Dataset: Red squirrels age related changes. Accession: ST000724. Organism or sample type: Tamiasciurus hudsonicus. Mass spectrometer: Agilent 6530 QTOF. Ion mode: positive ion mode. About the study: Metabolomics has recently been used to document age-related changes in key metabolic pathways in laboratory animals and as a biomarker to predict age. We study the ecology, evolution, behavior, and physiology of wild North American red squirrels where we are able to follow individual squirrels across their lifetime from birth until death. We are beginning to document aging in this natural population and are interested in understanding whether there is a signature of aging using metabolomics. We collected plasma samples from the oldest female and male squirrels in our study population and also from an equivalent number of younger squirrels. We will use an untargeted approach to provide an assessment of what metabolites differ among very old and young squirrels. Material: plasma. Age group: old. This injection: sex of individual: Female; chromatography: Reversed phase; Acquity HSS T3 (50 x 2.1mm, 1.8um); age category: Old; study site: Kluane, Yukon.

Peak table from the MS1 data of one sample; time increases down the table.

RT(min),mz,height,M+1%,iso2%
4.81,273.218,6.7e3,20,-
4.84,216.159,4.8e3,-,-
4.85,185.079,1.4e4,12,-
4.85,153.053,5.4e3,-,-
4.85,160.096,4.2e3,-,-
4.87,182.078,4.3e3,-,-
4.88,279.206,5.9e3,28,-
4.89,210.044,4.9e3,-,-
4.90,226.017,4.2e3,-,-
4.92,224.030,3.9e3,-,-
4.93,381.107,1.0e4,24,-
4.93,162.055,5.5e3,-,-
4.93,397.072,4.5e3,-,-
4.93,576.133,4.3e3,39,-
4.93,224.028,4.1e3,-,-
4.94,155.014,7.0e3,-,-
4.94,403.088,4.6e3,-,-
4.94,576.129,4.3e3,38,-
4.94,218.017,3.3e3,-,-
4.95,261.131,1.7e4,-,-
4.95,199.060,6.9e3,-,-
4.95,266.139,4.1e3,-,-
4.96,261.041,1.5e4,-,-
4.96,239.148,6.4e3,-,-
4.98,130.159,1.7e4,10,-
5.00,199.058,6.1e3,-,-
5.00,222.116,3.6e3,-,-
5.01,183.099,8.9e3,-,-
5.01,138.053,3.3e3,-,-
5.02,158.002,3.8e3,-,-
5.05,155.068,3.7e3,-,-
5.05,143.106,3.2e3,-,-
5.06,190.051,6.6e3,-,-
5.07,389.240,6.4e3,21,-
5.08,123.044,6.3e3,14,-
5.11,126.976,3.4e3,-,-
5.12,300.174,9.2e3,24,-
5.15,172.977,8.1e3,-,-
5.15,275.140,7.6e3,23,77
5.17,295.130,8.1e3,18,-
5.20,409.155,7.6e3,26,12
5.20,197.079,4.6e3,20,-
5.21,182.985,4.9e3,-,-
5.24,158.004,4.1e3,-,-
5.27,259.087,6.7e3,-,-
5.36,84.960,9.9e3,-,-
5.42,256.200,7.2e3,-,-
5.42,172.106,6.2e3,-,-
5.47,274.084,4.4e3,-,-
5.48,93.055,9.8e3,7,-
5.49,138.063,1.7e4,-,-
5.50,120.054,1.5e4,-,-
5.50,283.126,3.9e3,23,-
5.54,197.089,4.8e3,-,-
5.66,155.073,1.1e4,8,-
5.67,115.080,7.6e3,-,-
5.67,61.012,4.6e3,-,-
5.67,118.087,4.3e3,-,-
5.67,69.075,3.9e3,12,-
5.72,323.199,4.6e3,24,-
5.77,216.066,2.1e4,15,-
5.77,323.079,6.0e3,15,-
5.78,76.042,9.7e3,-,-
5.83,237.091,4.5e3,20,-
5.85,252.090,4.3e3,-,-
5.87,125.061,3.5e3,-,-
5.88,183.065,1.3e4,12,-
5.88,143.071,4.8e3,-,-
5.90,169.086,6.4e3,-,-
5.91,260.163,9.2e3,16,-
5.92,185.116,6.9e3,-,-
5.97,337.214,4.9e3,27,-
5.99,213.079,4.7e3,-,-
5.99,158.005,4.2e3,-,-
6.12,283.176,6.3e3,18,-
6.13,305.159,1.7e4,16,4
6.13,225.077,8.2e3,-,-
6.13,135.046,3.8e3,-,-
6.13,300.201,3.4e3,-,-
6.14,305.158,1.6e4,17,5
6.14,167.070,3.2e3,-,-
6.15,183.082,4.4e3,-,-
6.16,183.078,3.9e3,-,-
6.16,270.171,9.1e3,19,-
6.20,211.144,6.6e3,16,-
6.22,317.219,5.0e3,-,-
6.22,81.035,3.6e3,-,-
6.23,123.045,3.4e3,-,-
6.24,155.071,8.9e3,-,-
6.26,318.115,3.3e3,-,-
6.31,223.062,9.2e3,17,-
6.32,421.076,1.1e4,20,7
6.36,414.193,4.5e3,20,-
6.39,260.186,8.3e3,20,-
6.45,255.078,7.5e3,17,-
6.45,203.140,6.8e3,-,-
6.46,233.093,1.4e4,18,-
6.46,241.105,3.2e3,-,-
6.46,155.071,1.0e4,11,-
6.47,398.198,1.1e4,21,-
